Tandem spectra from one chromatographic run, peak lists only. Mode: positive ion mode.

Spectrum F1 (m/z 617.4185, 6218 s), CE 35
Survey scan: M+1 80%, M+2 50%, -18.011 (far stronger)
m/z 221.2190 110, 312.2824 104, 340.3320 119, 447.4681 115, 523.8629 158, 529.5029 101, 555.5217 110, 557.6320 239, 558.5500 175, 559.6126 272, 562.4810 85, 571.7274 140, 572.7144 200, 581.5377 97, 587.6732 188, 598.5616 828, 599.4946 999, 600.5231 195.

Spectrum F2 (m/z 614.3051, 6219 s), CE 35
m/z 233.1515 85, 265.1138 100, 315.2122 129, 317.2784 87, 441.3864 100, 452.5306 88, 501.5900 96, 553.2108 260, 555.4376 104, 567.5358 196, 569.5740 244, 571.6354 113, 581.3975 112, 584.1437 179, 585.2587 128, 595.5250 999, 596.7213 411, 597.6055 106.

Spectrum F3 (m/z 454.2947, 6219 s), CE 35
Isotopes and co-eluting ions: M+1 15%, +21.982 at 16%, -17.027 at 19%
m/z 380.1910 83, 422.3166 999, 423.3913 31, 435.4248 41, 436.2920 54.

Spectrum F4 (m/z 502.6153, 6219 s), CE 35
m/z 279.1866 169, 306.3819 999, 307.3457 315, 331.3309 155, 336.2518 264, 351.2189 220, 376.2416 189, 391.4828 294, 397.2695 212, 412.4912 187, 442.3387 383, 444.4951 140, 458.3140 561, 470.3279 257, 471.1217 140, 473.8449 161, 484.6993 833, 488.4185 227.

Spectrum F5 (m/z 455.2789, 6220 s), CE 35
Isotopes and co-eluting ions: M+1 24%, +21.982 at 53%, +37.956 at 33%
m/z 159.1162 51, 187.1898 49, 211.1582 106, 229.0606 543, 230.0959 236, 253.2443 87, 257.0543 107, 261.1399 118, 285.1578 366, 286.2347 215, 305.2823 39, 323.1646 80, 381.1914 89, 423.2893 999, 424.2693 318, 425.2360 44, 437.3026 290, 438.3250 288.

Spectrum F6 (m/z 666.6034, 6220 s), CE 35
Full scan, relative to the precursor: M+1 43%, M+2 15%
m/z 197.0986 144, 389.4303 227, 411.2817 150, 414.6846 195, 417.3767 160, 441.3777 190, 468.5284 141, 497.1638 177, 498.2372 166, 581.4011 299, 608.4079 468, 611.0253 238, 612.0396 210, 623.5916 256, 640.0512 285, 650.3405 999, 651.4375 286, 659.5523 297.

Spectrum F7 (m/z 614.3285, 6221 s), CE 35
m/z 283.1542 167, 411.3752 156, 485.6525 191, 499.3559 186, 509.5515 153, 525.5283 122, 539.3334 137, 553.5723 247, 555.9945 305, 556.9967 186, 567.3201 365, 568.5296 242, 569.5817 344, 583.3990 131, 585.5031 135, 595.5970 999, 596.5958 679, 597.8276 135.

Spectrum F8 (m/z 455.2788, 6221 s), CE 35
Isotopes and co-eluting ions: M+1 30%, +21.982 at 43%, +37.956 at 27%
m/z 159.0319 48, 211.1353 107, 227.1572 54, 229.0471 512, 230.1825 83, 253.2000 81, 257.1106 80, 261.1585 54, 285.1302 471, 286.1426 94, 305.2231 58, 323.2701 95, 381.2524 83, 422.6794 75, 423.3212 999, 424.3087 236, 437.3075 391, 438.3658 109.

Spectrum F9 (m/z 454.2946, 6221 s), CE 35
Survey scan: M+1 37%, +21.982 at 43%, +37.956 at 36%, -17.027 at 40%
m/z 227.1299 21, 380.3890 74, 422.2942 999, 423.4822 26, 435.3467 32, 436.2650 43.

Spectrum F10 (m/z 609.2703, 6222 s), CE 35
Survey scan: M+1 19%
m/z 495.4595 32, 515.4671 44, 531.4012 234, 547.7139 20, 548.3926 107, 549.3951 77, 559.4647 81, 563.4363 35, 577.4615 92, 580.5508 24, 591.3450 999.

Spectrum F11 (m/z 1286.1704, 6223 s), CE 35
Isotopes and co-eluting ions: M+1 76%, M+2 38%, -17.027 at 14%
m/z 585.6514 407, 586.5082 436, 606.6063 542, 705.6388 932, 773.8453 555, 815.6739 384, 966.0663 999, 989.3698 320, 1055.8621 421, 1072.0037 356, 1097.7985 420, 1105.1515 667, 1152.3064 413, 1171.9098 466, 1173.7693 378, 1212.0787 556, 1226.3386 321, 1227.8342 536.

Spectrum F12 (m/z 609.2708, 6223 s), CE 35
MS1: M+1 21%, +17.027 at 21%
m/z 495.5208 38, 515.3510 41, 531.4127 294, 548.3447 165, 549.3981 79, 550.5659 21, 559.4435 104, 563.4598 49, 577.4905 107, 591.3185 999.

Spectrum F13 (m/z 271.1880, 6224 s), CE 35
m/z 122.9388 129, 145.0599 136, 152.9499 189, 158.1991 301, 159.1067 149, 175.0030 217, 177.1167 170, 178.9380 320, 189.1406 120, 197.1644 117, 201.0657 133, 203.0510 268, 214.9719 163, 225.2367 169, 227.1490 231, 243.2416 519, 253.2020 999, 254.2476 123.

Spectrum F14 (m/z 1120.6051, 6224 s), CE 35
m/z 642.0225 484, 685.4026 266, 757.1442 489, 808.0494 550, 829.8654 272, 847.6003 329, 848.9597 496, 857.7250 314, 863.7632 370, 877.7012 379, 919.6053 372, 973.7557 458, 1045.8994 296, 1059.8135 309, 1077.1426 459, 1087.6309 260, 1101.9001 999, 1103.1699 460.

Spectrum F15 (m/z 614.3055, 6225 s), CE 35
m/z 413.4557 113, 423.4720 119, 499.4528 114, 500.2750 148, 509.2458 98, 525.7655 131, 539.4633 124, 541.5621 193, 553.2573 163, 555.6141 273, 567.5408 289, 568.6766 200, 569.5922 137, 577.5259 164, 582.1314 166, 595.5632 999, 596.7066 318, 597.5245 174.

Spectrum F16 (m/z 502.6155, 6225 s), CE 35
m/z 212.2117 131, 235.2993 135, 305.1452 999, 306.2143 962, 318.8003 286, 348.3540 376, 358.3610 137, 359.3446 206, 388.7404 131, 398.2581 241, 401.4609 149, 425.0843 149, 445.2852 211, 458.5601 157, 470.7379 137, 474.6782 630, 484.4406 515, 485.5034 320.

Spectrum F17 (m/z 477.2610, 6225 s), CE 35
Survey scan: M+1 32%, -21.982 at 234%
m/z 251.0892 636, 279.1701 916, 280.2401 198, 325.1786 718, 326.1518 248, 401.3478 139, 415.3554 231, 417.4719 202, 419.4383 191, 431.4451 261, 433.3488 386, 434.4525 252, 445.3604 652, 446.2974 228, 449.3472 824, 450.4513 322, 459.3963 999, 460.4823 420.

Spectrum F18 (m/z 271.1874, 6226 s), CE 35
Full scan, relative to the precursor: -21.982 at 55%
m/z 137.1284 179, 152.9717 108, 158.0673 91, 177.0919 115, 178.9823 110, 197.1205 236, 202.9543 104, 211.2432 143, 213.1390 137, 215.0388 228, 225.1927 250, 229.1273 210, 230.0123 195, 235.1206 103, 243.1976 456, 253.2805 999, 254.2128 106, 256.3007 130.

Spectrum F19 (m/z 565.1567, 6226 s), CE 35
m/z 253.1642 949, 341.2753 121, 369.3062 110, 375.2957 150, 489.8450 186, 491.5140 110, 492.3806 178, 503.5005 144, 504.5338 315, 505.5142 374, 506.4167 390, 507.3840 565, 532.5077 107, 536.5298 126, 546.4650 980, 547.6564 999, 548.6992 219, 549.9297 99.

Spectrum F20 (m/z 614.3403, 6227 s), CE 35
m/z 283.3228 142, 367.3171 164, 383.4604 127, 441.4299 123, 455.5194 146, 496.7262 118, 525.4405 122, 541.5631 134, 553.5227 232, 554.5016 178, 555.4210 619, 567.6066 392, 569.5395 253, 572.5468 170, 583.4033 148, 585.5440 155, 595.6125 999, 596.4844 384.

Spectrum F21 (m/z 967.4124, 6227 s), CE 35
m/z 343.9580 205, 460.6959 289, 671.4527 226, 681.5475 385, 683.7208 348, 737.4247 218, 749.4963 340, 753.4752 243, 790.6339 313, 808.6602 258, 880.0840 243, 907.0506 382, 907.8141 225, 909.6600 392, 910.8587 241, 920.3884 234, 948.6372 999, 949.8936 372.

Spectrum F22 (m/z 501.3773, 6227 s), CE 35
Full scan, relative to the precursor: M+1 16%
m/z 273.3128 30, 305.2288 999, 309.2040 50, 339.3548 30, 341.2640 46, 347.3884 48, 387.4519 35, 389.4713 60, 401.1667 58, 416.3639 33, 441.5016 52, 443.4164 119, 454.3568 47, 455.4537 68, 457.4232 116, 472.5003 45, 482.4105 74, 483.4161 258.

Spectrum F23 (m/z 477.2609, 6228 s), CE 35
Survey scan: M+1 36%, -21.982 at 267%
m/z 251.1038 482, 279.0793 809, 280.1588 224, 325.2452 732, 326.3818 207, 401.3282 210, 415.3939 266, 417.4051 181, 419.3917 317, 431.3658 209, 433.2697 515, 434.4557 204, 445.3174 683, 446.3265 288, 449.3345 691, 450.4844 476, 459.3784 999, 460.4356 395.

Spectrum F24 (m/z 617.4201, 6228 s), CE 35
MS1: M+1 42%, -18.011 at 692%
m/z 225.1279 95, 377.3052 112, 428.8737 114, 462.4144 109, 513.5444 123, 524.3301 175, 529.1916 181, 553.6351 119, 557.2983 340, 558.4750 116, 559.5591 708, 571.4560 134, 572.6426 152, 573.4910 138, 588.7254 194, 589.6716 96, 598.6500 863, 599.6619 999.

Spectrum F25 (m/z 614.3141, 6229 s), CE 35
m/z 283.3471 98, 367.1973 115, 385.1446 128, 497.4249 99, 509.7921 118, 513.5130 114, 525.4904 101, 553.3721 164, 555.4974 276, 567.6160 155, 568.5112 175, 569.5851 199, 581.5471 103, 583.4367 139, 585.6257 169, 595.6025 999, 596.6146 523, 597.3426 104.

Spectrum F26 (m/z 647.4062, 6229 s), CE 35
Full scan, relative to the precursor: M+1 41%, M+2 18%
m/z 276.1550 62, 321.2769 67, 388.4415 50, 405.3033 999, 417.3320 66, 466.4752 88, 500.7315 44, 501.4030 75, 514.4991 44, 551.4700 269, 559.5711 117, 577.4835 141, 587.5711 77, 589.6203 56, 591.4523 116, 628.5474 147, 629.5505 236, 630.6315 59.

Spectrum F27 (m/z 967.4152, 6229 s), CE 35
m/z 644.7934 180, 649.3597 217, 660.5516 162, 687.1981 214, 695.5239 227, 711.4666 376, 719.6027 244, 744.8662 314, 799.6320 247, 850.9086 154, 863.5408 193, 877.1575 186, 880.9733 221, 895.6808 222, 909.8295 562, 922.6432 448, 948.8387 795, 949.8204 999.

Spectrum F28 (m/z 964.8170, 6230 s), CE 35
m/z 401.4616 126, 510.2804 123, 522.4762 122, 554.4296 136, 560.7828 231, 668.2332 130, 702.0303 286, 756.6446 133, 834.8231 185, 904.6724 386, 907.7532 208, 916.7834 124, 921.0428 131, 928.9792 126, 929.9162 159, 932.7996 156, 946.2791 999, 947.0117 459.

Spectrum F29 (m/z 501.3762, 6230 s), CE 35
m/z 219.0684 38, 243.7322 44, 254.9477 38, 303.0458 35, 305.2671 999, 306.2943 46, 329.3326 46, 364.2489 37, 425.5139 42, 441.8764 43, 443.4542 101, 455.3507 39, 457.3148 70, 467.2058 52, 473.1951 94, 482.4105 40, 483.5450 146, 487.2086 79.

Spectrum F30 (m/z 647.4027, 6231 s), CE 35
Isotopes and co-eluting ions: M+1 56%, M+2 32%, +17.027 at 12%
m/z 259.3064 62, 318.2578 55, 321.3249 49, 404.6933 60, 405.3671 999, 417.4197 45, 466.4475 132, 501.6031 74, 533.5344 51, 549.4593 44, 551.5309 282, 559.5631 64, 577.5168 166, 588.8253 41, 591.5032 141, 628.6253 145, 629.5131 242, 630.4334 69.

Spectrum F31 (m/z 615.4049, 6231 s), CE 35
m/z 193.1051 98, 261.2167 91, 351.3365 115, 411.6876 109, 455.5226 81, 474.4212 214, 501.5464 114, 502.4986 89, 523.5942 235, 527.4504 83, 535.4304 87, 555.6260 121, 556.6333 133, 557.6742 235, 571.7122 109, 587.0422 88, 596.5590 495, 597.6511 999.

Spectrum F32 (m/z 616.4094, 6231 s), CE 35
m/z 208.9890 117, 221.1805 245, 225.1525 92, 285.2077 104, 286.1825 240, 287.3203 140, 311.2231 122, 389.4344 158, 457.1422 117, 523.3768 672, 524.4594 178, 555.5319 121, 557.6144 237, 571.0469 97, 572.7303 92, 579.5717 173, 597.4793 999, 598.5129 326.

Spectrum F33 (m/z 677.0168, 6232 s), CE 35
m/z 339.2346 167, 382.1088 124, 395.3436 180, 421.4543 199, 424.4125 132, 508.3091 161, 543.4351 165, 557.5327 207, 560.5239 147, 591.6127 153, 600.9517 138, 601.5580 138, 619.7208 323, 630.6774 170, 633.1788 597, 658.5646 999, 659.5629 468, 660.3460 259.

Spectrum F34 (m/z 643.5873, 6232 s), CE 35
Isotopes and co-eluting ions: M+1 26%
m/z 327.3163 119, 336.4132 104, 497.6908 90, 516.6069 107, 543.7573 100, 545.4244 112, 556.5662 220, 584.7410 99, 585.6257 430, 586.7020 499, 587.6730 136, 597.6671 121, 599.1657 95, 599.7806 152, 625.5540 543, 626.6182 618, 627.6008 298, 643.5919 999.

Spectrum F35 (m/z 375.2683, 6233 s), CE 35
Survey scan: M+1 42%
m/z 131.0723 208, 143.1223 258, 155.0670 211, 171.1187 292, 181.1001 206, 185.2175 403, 187.0492 434, 195.1037 389, 213.2261 970, 235.2136 259, 249.2620 276, 263.0665 222, 277.2987 297, 290.2582 500, 291.2513 999, 305.3052 421, 319.2637 371, 357.2709 669.

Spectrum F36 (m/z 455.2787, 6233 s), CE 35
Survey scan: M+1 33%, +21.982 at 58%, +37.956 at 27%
m/z 227.1437 35, 229.1824 87, 253.1504 24, 285.1519 76, 286.1907 23, 380.2029 48, 381.2826 37, 395.4013 31, 422.3329 999, 423.3026 386, 436.5073 52, 437.3364 84.

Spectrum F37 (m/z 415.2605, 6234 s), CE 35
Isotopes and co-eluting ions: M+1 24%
m/z 194.9621 152, 209.1482 182, 255.1693 370, 261.1004 547, 267.0940 114, 311.1546 129, 321.2849 168, 327.0641 460, 340.3813 122, 341.2039 272, 365.2573 171, 369.2232 155, 383.2699 225, 386.2569 114, 387.2183 121, 396.3795 999, 397.2744 812, 398.1506 129.

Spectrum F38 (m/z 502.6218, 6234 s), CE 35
m/z 268.2074 154, 278.1787 235, 305.2957 410, 306.2650 644, 350.3620 238, 362.2189 182, 402.2432 183, 442.3999 153, 443.1715 214, 444.2834 183, 445.3764 355, 457.4345 223, 458.3866 181, 466.4072 142, 471.4658 137, 474.3417 191, 484.4896 999, 485.5482 389.

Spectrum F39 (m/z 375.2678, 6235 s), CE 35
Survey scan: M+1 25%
m/z 131.0252 162, 143.0310 156, 157.0459 156, 159.0986 194, 171.1099 278, 185.2287 248, 187.1031 260, 195.1497 329, 213.1219 999, 235.0812 161, 239.1814 159, 249.0798 154, 290.2625 305, 291.2939 569, 295.2435 182, 305.3268 270, 347.4156 374, 357.3066 654.

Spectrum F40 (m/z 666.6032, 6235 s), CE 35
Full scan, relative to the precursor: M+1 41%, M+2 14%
m/z 394.2584 280, 441.3053 228, 465.4240 208, 468.2000 245, 489.4944 261, 541.0080 220, 554.4295 283, 592.5533 269, 608.3720 239, 609.8023 568, 610.7069 805, 634.3254 230, 639.7532 333, 646.5859 193, 647.7278 999, 648.6732 625, 649.6651 417, 650.6413 214.

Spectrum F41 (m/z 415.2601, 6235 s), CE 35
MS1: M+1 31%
m/z 195.1154 93, 209.0908 140, 226.9675 88, 255.1545 161, 261.0926 538, 267.1570 124, 271.3137 88, 285.0588 99, 297.2888 109, 322.3179 150, 327.0294 191, 341.0314 166, 351.2136 127, 365.3228 108, 378.6922 97, 383.3719 163, 396.3753 907, 397.4227 999.

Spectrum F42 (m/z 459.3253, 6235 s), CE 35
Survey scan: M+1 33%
m/z 253.2320 361, 255.2387 429, 269.1056 545, 297.1865 724, 321.2509 412, 333.2976 346, 335.2466 693, 337.2433 495, 349.2554 453, 363.2032 474, 365.3162 420, 367.3686 690, 377.3125 550, 389.3232 400, 391.2697 356, 403.4054 641, 417.3814 366, 441.3803 999.

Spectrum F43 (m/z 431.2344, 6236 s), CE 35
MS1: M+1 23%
m/z 148.9697 234, 197.0876 232, 209.1143 367, 271.0851 387, 299.0055 280, 340.9824 234, 341.9986 394, 343.1570 343, 360.9059 226, 367.1897 315, 371.3790 343, 373.2097 460, 380.8321 630, 385.4360 245, 398.3178 271, 399.1497 752, 403.4203 260, 413.5051 999.

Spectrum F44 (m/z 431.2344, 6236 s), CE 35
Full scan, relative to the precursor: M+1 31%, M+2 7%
m/z 149.0505 197, 189.0386 153, 213.0040 172, 225.2239 239, 239.1387 167, 297.1345 160, 298.9882 214, 341.1832 379, 343.0831 248, 357.3814 169, 367.3882 166, 371.3465 202, 373.0304 181, 381.1401 375, 385.1849 277, 395.2302 281, 412.3814 824, 413.3573 999.

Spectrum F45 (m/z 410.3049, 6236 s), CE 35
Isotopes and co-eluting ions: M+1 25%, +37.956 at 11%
m/z 223.2483 65, 243.2123 179, 244.2325 122, 267.1278 73, 275.2248 442, 294.3060 80, 310.3756 77, 311.3254 90, 350.2863 66, 351.2063 90, 363.4212 66, 364.3837 140, 373.3979 63, 374.7928 80, 378.4669 83, 381.3746 64, 391.3884 999, 392.3583 932.

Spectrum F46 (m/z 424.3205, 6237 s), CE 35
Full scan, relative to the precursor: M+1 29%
m/z 375.3189 999, 405.7776 36, 406.4489 67.

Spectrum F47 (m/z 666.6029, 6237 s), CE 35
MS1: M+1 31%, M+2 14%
m/z 314.9955 196, 336.1236 147, 353.4212 255, 379.4005 266, 424.1657 162, 447.4838 154, 475.5643 130, 508.5420 300, 521.3267 325, 534.5848 268, 550.7503 118, 554.5956 180, 561.7101 276, 608.3566 401, 624.3922 235, 632.8242 314, 647.6054 999, 648.7409 922.

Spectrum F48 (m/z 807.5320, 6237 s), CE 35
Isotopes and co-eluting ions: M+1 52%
m/z 365.3317 571, 517.5275 384, 605.7676 485, 621.6692 902, 629.5981 466, 642.2104 469, 648.5756 691, 681.5519 485, 701.9014 371, 705.5223 923, 717.3647 443, 719.5460 380, 733.6913 372, 747.6096 648, 749.8342 737, 762.0300 480, 788.6974 999, 789.8712 936.

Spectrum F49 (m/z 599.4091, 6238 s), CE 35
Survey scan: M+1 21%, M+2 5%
m/z 209.1437 62, 221.1681 136, 233.2830 38, 235.1222 40, 247.2180 38, 281.1988 63, 289.2886 37, 299.1724 45, 359.3359 46, 364.3006 54, 377.4219 55, 391.3502 42, 441.4422 61, 489.5249 47, 493.3619 47, 507.4932 999, 563.4711 77, 581.4507 442.

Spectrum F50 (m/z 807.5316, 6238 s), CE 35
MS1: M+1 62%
m/z 389.3926 124, 519.7786 220, 535.7158 247, 551.5318 120, 636.5104 224, 640.5243 184, 693.9753 118, 695.7985 126, 704.1818 116, 705.5468 225, 719.4866 360, 747.7076 219, 761.4691 157, 763.8665 168, 775.8169 353, 778.8179 227, 779.8915 186, 789.6015 999.

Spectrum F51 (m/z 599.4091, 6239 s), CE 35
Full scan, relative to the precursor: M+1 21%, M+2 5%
m/z 209.2310 51, 221.0653 186, 237.2481 50, 281.3259 61, 299.3504 46, 352.3771 57, 359.2524 47, 364.2985 55, 365.3060 45, 373.3038 44, 377.3321 49, 441.4332 82, 507.4160 999, 508.3959 254, 520.4412 54, 563.4966 52, 581.4912 494, 582.5075 269.

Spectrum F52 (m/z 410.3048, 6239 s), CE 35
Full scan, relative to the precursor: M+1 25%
m/z 238.2673 116, 243.1170 138, 251.2789 76, 268.2169 89, 271.1926 76, 275.3039 391, 295.2818 98, 322.3477 88, 338.1756 79, 351.3436 167, 352.1300 204, 364.2885 172, 365.2995 76, 374.3194 79, 375.3104 474, 381.7690 160, 391.3553 901, 392.3879 999.

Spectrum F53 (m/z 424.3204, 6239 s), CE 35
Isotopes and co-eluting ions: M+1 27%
m/z 363.2582 28, 375.3300 999, 391.3091 37, 392.3956 22, 406.2936 77.

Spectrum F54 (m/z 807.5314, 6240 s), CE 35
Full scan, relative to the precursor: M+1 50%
m/z 395.9511 75, 411.0705 66, 431.5294 104, 491.2925 117, 501.5353 98, 519.5487 63, 549.4920 127, 560.5370 75, 566.4156 999, 576.6794 96, 579.5143 66, 599.6403 65, 613.5274 246, 630.7339 190, 706.4819 193, 763.8157 63, 790.1227 175, 790.8447 362.

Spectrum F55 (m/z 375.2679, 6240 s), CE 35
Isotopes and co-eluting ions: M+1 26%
m/z 142.9873 246, 159.0303 226, 171.0580 340, 185.0555 270, 187.1091 308, 195.1005 310, 213.1390 999, 214.1641 175, 249.1429 184, 290.2132 263, 291.2215 644, 292.2107 174, 295.2535 216, 305.2594 245, 319.2928 286, 347.3503 312, 357.2995 576, 358.3882 197.

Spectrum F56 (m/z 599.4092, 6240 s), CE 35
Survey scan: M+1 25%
m/z 209.1481 52, 221.0703 135, 223.1606 33, 233.1058 47, 237.2040 32, 261.1880 33, 281.3250 35, 299.2613 45, 359.3555 35, 364.2894 32, 377.3475 74, 391.3004 59, 441.3522 73, 489.5339 51, 493.5200 33, 507.5015 999, 563.4645 66, 581.4724 504.

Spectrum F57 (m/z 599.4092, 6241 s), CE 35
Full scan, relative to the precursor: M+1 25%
m/z 209.2086 57, 221.0855 235, 233.1900 59, 286.2690 41, 299.2128 70, 364.4132 58, 377.3239 87, 391.3893 65, 417.4478 46, 441.4655 75, 493.5437 54, 507.4168 999, 508.5195 330, 520.3677 69, 563.5150 61, 564.5350 46, 581.5330 564, 582.5439 271.

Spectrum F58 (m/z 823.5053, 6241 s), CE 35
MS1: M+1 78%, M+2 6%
m/z 269.2929 341, 497.6087 638, 505.3255 373, 549.6666 456, 550.5536 338, 618.9527 324, 644.5738 369, 689.6243 795, 723.1666 384, 735.6512 665, 763.7575 363, 775.6464 479, 777.5373 999, 778.7715 422, 781.7979 535, 791.2952 572, 805.2451 955, 805.9271 537.

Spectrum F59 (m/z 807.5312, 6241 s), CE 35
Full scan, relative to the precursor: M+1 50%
m/z 415.4938 485, 427.1335 81, 463.2534 192, 534.5226 65, 561.3685 66, 566.4774 999, 578.5045 72, 613.3917 229, 662.2629 72, 676.6137 69, 678.1860 156, 690.6969 66, 733.4658 224, 748.0094 100, 750.3454 67, 758.5389 117, 790.2166 89, 790.8179 196.

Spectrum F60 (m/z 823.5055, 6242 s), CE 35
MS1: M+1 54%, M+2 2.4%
m/z 345.2272 585, 431.2233 335, 496.3232 870, 545.2817 394, 549.9526 514, 550.6214 708, 589.6424 377, 679.5679 440, 689.1777 491, 721.6670 373, 735.7736 739, 763.7234 330, 765.5888 647, 777.4818 542, 778.7441 425, 779.7269 596, 791.5109 999, 805.6295 633.

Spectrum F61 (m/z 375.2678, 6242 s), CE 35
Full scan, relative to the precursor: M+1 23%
m/z 143.0747 266, 159.1484 242, 171.1225 297, 185.1939 351, 187.0894 328, 195.1052 309, 213.1247 999, 214.2142 186, 277.2281 186, 290.2588 294, 291.2579 692, 292.2587 270, 295.3315 248, 305.3097 248, 319.3131 262, 347.2910 394, 357.2940 457, 358.3987 221.

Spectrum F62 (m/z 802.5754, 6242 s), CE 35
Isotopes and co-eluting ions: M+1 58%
m/z 471.6808 398, 547.3707 356, 645.5475 353, 671.6620 390, 699.6215 320, 701.9208 390, 713.7195 287, 727.7883 262, 729.6060 257, 731.0073 277, 740.1908 320, 741.9402 559, 743.1755 633, 743.8972 321, 756.5963 285, 759.9177 432, 769.8253 254, 783.8491 999.

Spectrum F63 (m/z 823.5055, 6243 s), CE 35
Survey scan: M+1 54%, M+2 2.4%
m/z 260.2120 442, 388.4499 576, 448.4048 423, 497.6896 561, 514.5621 466, 517.5241 542, 564.2878 566, 570.3459 418, 616.8874 449, 657.7075 435, 705.6454 448, 761.8359 415, 764.6735 984, 778.7891 878, 779.7466 976, 781.2057 999, 791.8527 588, 806.9022 850.

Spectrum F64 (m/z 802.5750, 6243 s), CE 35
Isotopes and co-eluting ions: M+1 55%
m/z 337.0329 317, 430.3336 205, 557.8436 213, 593.6323 300, 643.9886 191, 649.6446 195, 669.7056 275, 699.9382 257, 731.8806 207, 738.6996 191, 741.9144 771, 742.9089 355, 743.7530 728, 745.0465 178, 747.8627 227, 766.0489 214, 783.7315 999, 784.6280 442.

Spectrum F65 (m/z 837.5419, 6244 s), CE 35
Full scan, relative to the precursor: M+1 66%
m/z 374.2259 278, 375.4478 311, 565.8625 262, 586.7696 283, 595.8557 651, 597.5557 291, 611.4775 343, 638.3565 525, 665.5120 713, 684.0014 248, 749.5246 297, 750.6896 268, 766.5800 268, 777.4319 840, 791.8460 323, 804.1083 417, 810.0341 385, 819.6278 999.

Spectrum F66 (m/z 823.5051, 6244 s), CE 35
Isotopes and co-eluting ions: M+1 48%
m/z 331.2063 395, 375.1458 504, 528.4587 813, 549.7966 394, 551.2662 345, 599.5601 343, 662.5217 406, 704.3808 375, 722.8765 355, 734.8169 510, 749.7462 533, 754.8077 593, 765.3253 658, 766.7444 378, 778.6476 349, 788.6589 468, 792.4182 999, 805.9958 785.

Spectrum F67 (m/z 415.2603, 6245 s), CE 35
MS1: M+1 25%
m/z 214.0721 35, 217.9621 38, 248.1898 49, 256.1771 58, 261.1700 999, 262.2439 329, 301.3233 60, 318.2160 195, 324.9900 32, 328.2120 28, 331.0944 38, 332.3842 31, 342.3861 29, 348.8000 32, 367.2796 35, 388.4237 121, 397.2851 593, 398.3903 159.

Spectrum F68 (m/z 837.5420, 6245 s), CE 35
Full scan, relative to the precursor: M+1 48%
m/z 375.1727 224, 445.3620 999, 491.4685 273, 501.7021 218, 507.2984 333, 544.2308 219, 569.7253 286, 633.8583 239, 669.4671 286, 735.3051 209, 749.9364 200, 777.6989 705, 779.7582 371, 793.8989 265, 809.6998 328, 819.3167 835, 820.1194 358, 829.3702 210.

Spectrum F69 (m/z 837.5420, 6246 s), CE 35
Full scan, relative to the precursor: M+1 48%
m/z 378.3029 163, 419.2966 162, 445.0227 201, 446.3533 273, 597.5311 145, 628.3464 237, 657.6263 999, 670.0194 202, 670.6340 203, 723.8375 181, 734.3798 276, 766.7756 170, 778.6274 162, 779.9582 264, 809.4631 178, 810.6103 210, 819.9208 508, 820.5954 823.

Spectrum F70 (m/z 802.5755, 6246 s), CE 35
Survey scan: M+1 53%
m/z 477.5145 183, 521.4233 222, 531.5738 261, 561.5292 175, 574.5948 227, 603.8536 320, 686.0461 202, 701.8609 218, 715.3726 230, 725.8417 214, 731.5444 223, 741.8128 174, 742.6425 287, 743.8772 246, 745.7617 428, 784.7907 359, 785.6760 999, 786.6846 325.

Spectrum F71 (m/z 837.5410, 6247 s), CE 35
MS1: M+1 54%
m/z 316.0908 254, 445.4950 830, 446.5446 409, 553.2366 279, 566.7111 253, 651.4880 252, 657.6069 999, 690.8066 273, 738.3680 312, 747.8560 246, 750.5698 236, 778.6895 724, 792.2875 317, 802.4605 234, 809.6072 447, 810.6340 341, 819.9161 291, 820.9057 371.

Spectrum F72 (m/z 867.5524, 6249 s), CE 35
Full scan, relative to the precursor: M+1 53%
m/z 413.3467 87, 445.4231 999, 511.5905 84, 609.7173 104, 635.9169 276, 642.6572 85, 659.6434 95, 670.8126 89, 709.4701 120, 734.4360 137, 781.3480 197, 791.6912 121, 808.9208 111, 817.7982 86, 821.5716 190, 835.7083 628, 837.6830 100, 849.8520 323.

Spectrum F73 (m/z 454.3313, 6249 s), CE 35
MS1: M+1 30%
m/z 395.2612 67, 422.6538 133, 423.3181 999, 435.3764 21, 436.2406 52.

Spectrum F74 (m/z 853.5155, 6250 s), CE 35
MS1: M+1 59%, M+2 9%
m/z 243.2987 248, 315.1860 199, 429.6763 173, 436.2668 289, 507.5016 194, 640.6472 193, 644.5610 194, 657.6497 999, 658.5283 215, 707.2243 152, 746.4712 149, 792.5193 214, 810.1317 221, 815.5105 148, 820.3745 471, 834.9678 489, 835.7136 412, 838.0848 218.

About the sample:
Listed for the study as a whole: Petroselinum crispum, blank sample
Acquired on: LTQ-FT (Thermo Fisher Scientific)
Sample: cultivar: Paramount; treatment: cultivation shelf grown; organism: Petroselinum crispum; tissue: root
Title: LC-MS analysis of parsley
Repository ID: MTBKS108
